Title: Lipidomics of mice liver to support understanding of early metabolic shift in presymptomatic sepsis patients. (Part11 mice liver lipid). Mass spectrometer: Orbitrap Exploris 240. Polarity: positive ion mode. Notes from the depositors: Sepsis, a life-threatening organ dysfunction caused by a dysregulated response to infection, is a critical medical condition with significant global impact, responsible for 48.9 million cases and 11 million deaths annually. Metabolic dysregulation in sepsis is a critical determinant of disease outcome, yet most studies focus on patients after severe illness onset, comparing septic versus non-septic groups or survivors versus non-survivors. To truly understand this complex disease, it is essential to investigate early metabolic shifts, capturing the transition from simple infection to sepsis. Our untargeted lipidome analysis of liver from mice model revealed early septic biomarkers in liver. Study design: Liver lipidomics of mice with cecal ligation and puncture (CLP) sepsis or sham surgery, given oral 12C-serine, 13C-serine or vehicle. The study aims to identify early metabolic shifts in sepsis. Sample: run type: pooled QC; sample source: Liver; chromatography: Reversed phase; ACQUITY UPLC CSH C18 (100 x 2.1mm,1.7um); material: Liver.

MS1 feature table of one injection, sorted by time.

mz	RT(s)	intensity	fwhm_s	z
844.294	571	5.7e5	8	-
894.300	571	4.0e5	7	-
936.233	572	1.5e6	8	1
350.893	572	3.1e5	6	-
971.296	573	7.3e5	10	1
1072.230	573	4.7e5	6	-
1028.297	573	4.5e5	7	1
1000.268	573	2.3e6	10	1
936.303	573	8.9e5	7	1
1028.172	573	8.6e5	22	-
1057.330	573	5.2e5	7	-
875.182	573	3.8e5	7	-
1100.268	574	6.3e5	11	1
1058.326	574	5.6e5	8	-
1031.173	575	5.0e5	18	-
1049.199	575	4.4e5	8	-
1056.330	575	4.2e5	7	-
1086.240	575	2.9e5	3	-
611.608	575	1.8e6	8	-
1103.264	575	4.1e5	5	-
1073.231	575	3.8e5	7	1
597.593	575	3.4e5	5	-
438.379	575	2.9e5	9	-
1029.171	576	8.4e5	20	-
576.475	577	1.9e6	7	1
1098.012	577	1.1e6	5	1
1030.172	577	9.1e5	9	-
562.507	577	6.0e5	7	-
962.538	577	5.8e5	13	-
939.304	577	4.2e5	8	-
612.611	578	8.7e5	8	-
890.539	578	4.6e5	15	-
892.543	578	4.0e5	5	-
526.432	578	3.6e5	7	-
1370.094	579	1.4e6	7	1
966.561	579	9.7e5	12	-
820.548	579	9.4e5	9	1
769.556	579	6.6e5	11	-
1235.374	579	6.2e5	8	-
770.606	579	5.8e5	12	-
836.515	579	5.0e5	7	-
811.682	579	1.9e6	9	-
864.071	579	5.5e5	13	-
811.704	580	2.6e6	10	1
1236.842	580	7.7e5	8	-
792.650	580	7.6e5	5	-
1226.365	580	6.9e5	8	2
898.490	580	5.4e5	6	-
202.904	580	5.1e5	10	-
1260.370	580	4.5e5	9	2
894.555	581	1.6e6	13	-
821.593	581	1.4e6	6	2
768.554	581	1.4e6	12	-
900.571	581	1.1e6	14	1
829.575	581	1.0e6	9	2
1004.250	581	8.4e5	8	-
1225.846	581	7.4e5	5	-
425.280	581	5.2e5	10	-
896.559	581	4.9e5	7	-
203.086	581	1.5e6	10	-
833.087	581	1.2e6	11	-
1160.232	581	1.1e6	10	1
865.641	581	8.3e5	10	1
202.647	581	6.2e5	9	-
967.567	581	6.0e5	11	-
863.566	581	6.0e5	8	-
1218.357	581	5.2e5	6	-
833.638	581	4.8e5	9	-
884.691	581	4.6e5	13	-
227.451	581	4.6e5	11	-
489.757	581	3.5e5	6	-
756.551	581	3.4e5	9	-
814.535	582	3.4e6	13	1
830.502	582	1.2e6	10	-
821.049	582	9.4e5	11	-
876.503	582	6.9e5	9	-
1228.853	582	5.4e5	6	-
202.653	583	1.0e6	10	-
1261.378	583	8.3e5	9	-
929.267	583	7.0e5	9	-
794.512	583	4.4e5	5	-
980.336	583	4.0e5	7	-
1217.334	583	3.5e5	7	-
927.269	583	2.9e6	12	-
969.570	583	8.1e5	6	-
830.579	583	7.0e5	9	-
994.558	583	6.2e5	12	-
895.558	584	9.3e5	14	-
892.544	584	5.4e5	6	-
831.505	584	5.4e5	13	-
784.585	584	2.8e6	3	-
921.203	584	2.0e6	9	-
806.570	584	1.5e6	3	1
1132.201	584	8.8e5	12	1
862.250	584	7.4e5	9	-
953.305	584	4.7e5	6	-
952.301	584	4.1e5	11	-
304.300	584	3.0e5	10	-
808.583	585	3.3e6	13	1
424.778	585	8.7e5	12	-
859.603	585	6.4e5	9	1
868.653	585	5.7e5	10	1
907.242	585	5.1e5	5	-
878.159	586	1.8e6	11	1
824.556	586	1.0e6	11	1
877.159	586	2.0e6	10	-
1194.220	586	3.3e5	8	-
890.282	587	3.1e6	8	1
818.568	587	2.0e6	10	1
920.201	587	1.8e6	9	-
863.252	587	4.7e5	9	-
896.300	587	4.2e5	7	-
874.572	587	3.7e5	3	-
222.113	587	3.0e5	7	-
915.116	588	4.3e6	8	-
858.598	588	1.5e6	7	-
917.115	589	3.8e6	8	1
900.140	589	2.3e6	9	1
899.140	589	2.1e6	9	-
702.213	589	5.1e5	91	-
854.249	589	3.3e5	15	-
916.117	590	3.5e6	8	-
908.200	590	6.0e5	7	1
910.211	590	4.6e5	15	1
214.918	590	3.1e5	17	-
1072.234	591	1.7e6	10	1
587.465	591	7.2e5	11	-
583.513	591	3.5e5	10	-
603.439	592	6.1e5	9	1
1104.262	592	3.6e5	10	1
894.300	592	2.9e5	9	-
1102.265	592	1.1e6	9	-
852.249	592	1.1e6	20	1
1086.247	592	7.2e5	9	1
288.922	592	3.2e5	12	-
815.214	593	1.8e6	10	1
582.509	593	7.2e5	11	-
1067.132	593	3.6e5	9	-
1066.133	593	3.3e5	7	-
1065.132	593	2.9e5	9	-
1100.266	594	9.5e5	11	1
878.284	594	4.8e5	10	1
1103.266	595	6.2e5	11	-
282.905	597	3.4e5	14	-
1009.201	598	3.2e5	5	-
936.303	598	6.0e5	15	1
1030.278	599	1.3e6	18	1
722.529	599	4.8e5	8	1
1002.246	600	2.5e6	10	1
760.237	600	2.1e6	12	1
1058.311	600	1.1e6	11	1
848.615	600	8.2e5	13	1
1045.290	600	5.1e5	14	1
1023.175	600	3.3e5	4	1
862.631	600	2.9e5	11	-
958.532	600	3.1e5	3	-
938.539	601	1.1e6	14	-
809.084	602	2.5e6	11	-
893.558	602	8.1e5	10	-
768.554	602	3.9e6	8	1
866.542	602	1.2e6	5	-
874.065	602	9.1e5	7	2
892.545	602	6.0e5	14	-
855.574	602	4.7e5	12	-
477.756	602	3.9e5	12	-
841.582	602	3.8e5	5	-
805.575	603	2.6e6	10	2
826.558	603	1.8e6	11	-
799.093	603	8.2e5	9	-
794.606	603	7.3e5	10	1
1240.358	603	7.2e5	9	-
906.549	603	5.6e5	15	-
929.527	603	4.0e5	5	-
787.426	603	4.0e5	10	-
1226.880	603	3.9e5	5	-
782.567	604	2.4e6	3	-
818.608	604	1.5e6	9	1
807.574	604	1.2e6	3	-
927.255	604	1.2e6	8	-
942.559	604	1.2e6	14	1
970.556	604	1.1e6	13	1
1226.379	604	1.0e6	6	-
1248.878	604	7.7e5	8	-
785.590	604	7.0e5	8	-
860.695	604	6.2e5	10	-
1215.387	604	5.4e5	5	-
929.249	604	5.0e5	7	-
871.052	604	4.0e5	7	-
922.516	604	3.4e5	7	-
1198.875	604	1.4e6	8	2
1232.868	604	1.2e6	8	2
1201.379	604	1.1e6	8	2
968.213	604	1.1e6	7	1
939.541	604	8.5e5	10	-
810.086	604	7.5e5	8	-
868.545	604	5.6e5	12	-
848.558	604	3.8e5	8	-
797.591	605	2.6e6	10	1
876.570	605	2.3e6	13	1
1190.388	605	1.6e6	5	2
1011.250	605	1.0e6	10	-
873.559	605	9.2e5	9	-
1240.861	605	8.4e5	8	-
1010.250	605	8.3e5	8	-
1044.291	605	7.3e5	12	-
872.559	605	5.7e5	13	-
1266.856	605	5.5e5	8	-
845.654	605	5.3e5	14	-
860.522	605	4.5e5	12	-
835.058	605	4.5e5	13	-
1239.355	605	4.0e5	4	2
854.577	605	3.9e5	14	-
817.072	605	3.6e5	8	-
227.451	605	3.6e5	7	-
1026.281	606	1.6e6	13	-
412.778	606	1.4e6	11	-
945.576	606	1.1e6	5	-
807.075	606	9.1e5	8	-
1248.368	606	8.5e5	7	1
748.587	606	6.2e5	10	-
1262.845	606	3.9e5	8	2
870.552	606	3.0e6	12	-
1224.375	606	1.7e6	7	2
839.570	606	1.4e6	10	2
1198.373	606	1.2e6	8	1
791.616	606	8.7e5	8	-
1017.262	606	8.5e5	14	1
1232.365	606	8.5e5	8	-
842.083	606	4.2e5	10	-
550.216	606	3.8e5	8	-
798.090	607	2.5e6	8	-
786.750	607	1.2e6	10	-
203.086	607	1.2e6	12	-
1199.876	607	7.0e5	8	-
907.557	607	6.9e5	10	-
1241.354	607	4.6e5	9	-
867.542	607	4.5e5	14	-
878.579	607	4.2e5	10	-
718.538	608	4.4e6	13	1
1040.301	608	2.3e6	10	1
787.480	608	1.1e6	7	-
859.691	608	1.0e6	11	-
967.211	608	8.4e5	12	-
413.279	608	6.0e5	12	-
1020.538	608	4.0e5	13	-
807.584	608	3.4e5	6	-
871.559	608	1.4e6	14	-
827.562	608	8.2e5	10	-
928.530	608	3.9e5	5	-
844.653	609	9.4e5	13	-
835.605	609	9.1e5	13	-
1000.514	609	3.8e5	14	-
877.183	609	3.7e5	4	-
1005.168	609	2.0e6	12	1
991.188	609	1.0e6	8	1
990.189	609	9.4e5	6	-
784.584	609	3.9e5	5	-
1000.261	609	3.5e5	5	-
922.516	610	3.7e5	5	-
1027.285	611	1.5e6	12	1
658.540	611	3.2e6	10	1
796.583	611	5.6e5	8	-
1399.071	611	4.2e5	4	-
665.501	611	3.2e5	9	-
609.528	612	1.7e6	10	1
686.572	612	9.1e5	8	-
700.587	612	4.7e5	7	1
613.481	614	2.8e6	15	-
629.454	614	2.5e6	17	1
663.496	614	2.1e6	10	1
679.470	614	1.9e6	9	-
687.575	614	4.7e5	7	-
615.487	614	3.4e5	9	-
1065.131	614	3.2e5	7	1
1072.234	615	3.3e6	9	1
636.556	615	1.1e6	8	1
728.230	615	6.4e5	9	1
1071.217	615	5.4e5	9	-
1070.220	615	4.3e5	11	-
650.572	615	4.1e5	7	1
1086.250	615	1.0e6	8	1
1100.266	616	3.4e6	9	1
350.893	617	3.0e5	7	-
282.905	618	3.4e5	14	-
288.922	618	3.2e5	7	-
1148.305	618	2.8e5	8	-
1146.217	619	2.9e5	4	-
802.284	619	2.3e6	8	1
856.149	619	2.2e6	11	-
805.283	619	6.1e5	6	1
763.236	619	4.2e5	8	-
795.182	619	3.0e5	5	-
1106.170	620	2.6e6	10	1
779.250	620	2.5e6	9	1
1160.231	620	1.4e6	10	-
840.172	620	1.0e6	8	-
1147.218	620	4.1e5	3	-
1104.170	621	2.5e6	12	-
857.148	621	2.1e6	8	1
933.203	621	3.4e5	3	-
744.260	621	3.3e5	3	-
855.149	621	2.9e6	12	-
804.283	621	1.7e6	6	-
982.313	621	1.3e6	16	1
761.239	621	1.2e6	13	-
1132.201	621	9.7e5	6	1
849.235	621	6.5e5	4	-
942.476	621	4.5e5	5	-
876.267	622	4.6e6	9	-
877.267	622	4.2e6	10	1
1105.171	622	2.9e6	11	-
890.282	622	2.7e6	10	-
891.283	622	2.4e6	5	1
1161.233	622	1.8e6	6	1
954.280	622	1.4e6	7	1
891.212	622	1.1e6	5	1
842.172	622	6.3e5	5	-
986.304	622	4.9e5	5	-
821.191	623	2.3e6	8	-
927.251	623	2.0e6	14	1
371.240	623	7.3e5	7	-
861.236	623	2.5e6	7	-
684.556	623	1.4e6	8	-
839.172	623	1.0e6	7	-
705.485	623	7.1e5	4	-
860.236	624	2.4e6	10	-
718.574	624	9.4e5	6	-
848.616	624	4.2e6	11	1
285.010	624	2.6e6	12	-
813.522	625	1.0e6	5	-
853.509	625	9.5e5	14	-
806.505	626	2.5e6	11	1
1002.179	626	1.5e6	4	-
360.029	626	1.5e6	12	-
225.043	626	1.5e6	10	-
250.076	626	1.3e6	12	-
281.051	626	1.2e6	10	-
227.450	626	1.1e6	10	-
1050.301	626	1.0e6	5	-
745.622	626	7.9e5	7	-
266.999	626	7.4e5	9	-
608.525	626	3.9e6	10	-
203.086	626	3.8e6	12	-
999.465	626	2.5e6	12	-
774.601	626	1.9e6	9	-
429.089	626	1.5e6	9	-
787.529	626	1.4e6	12	2
300.061	626	1.2e6	8	-
227.022	626	8.8e5	10	-
966.247	627	4.0e6	10	-
268.978	627	3.6e6	10	-
841.643	627	2.3e6	11	-
1039.315	627	2.3e6	14	-
852.507	627	1.5e6	13	-
249.826	627	1.4e6	12	-
1171.801	627	1.2e6	8	-
341.018	627	1.2e6	11	-
250.318	627	7.1e5	11	-
299.062	628	4.6e6	10	-
355.070	628	4.0e6	11	-
1025.302	628	3.3e6	14	-
744.553	628	2.2e6	15	-
308.025	628	2.2e6	10	-
445.120	628	1.7e6	9	-
357.067	628	1.2e6	10	-
758.570	628	1.1e6	7	-
249.818	628	1.1e6	10	-
415.037	628	7.7e5	12	-
1013.305	628	3.2e6	4	1
999.114	628	2.8e6	11	1
710.518	628	2.5e6	10	-
739.552	628	2.2e6	8	-
1024.304	628	2.1e6	10	-
371.101	628	2.0e6	10	-
249.576	628	1.8e6	11	-
627.535	628	1.5e6	9	-
983.265	628	1.4e6	10	-
249.568	628	1.2e6	7	-
1051.300	628	9.8e5	8	-
301.058	628	8.2e5	8	-
764.574	629	2.9e6	10	1
1012.304	629	2.5e6	6	-
1000.464	629	2.3e6	12	-
842.646	629	1.7e6	11	-
1102.265	629	1.4e6	12	-
250.325	629	1.1e6	10	-
707.497	629	1.1e6	6	-
967.249	630	1.4e6	12	-
999.502	630	1.2e6	5	-
775.604	630	1.0e6	5	-
1007.286	630	2.1e6	12	-
1050.300	630	8.9e5	3	-
665.460	631	2.9e6	10	-
750.559	631	2.8e6	8	1
795.573	631	2.7e6	12	-
745.556	631	1.7e6	7	-
614.484	631	1.2e6	5	-
356.070	631	1.2e6	14	-
1049.302	631	8.4e5	4	-
748.584	631	6.8e5	5	-
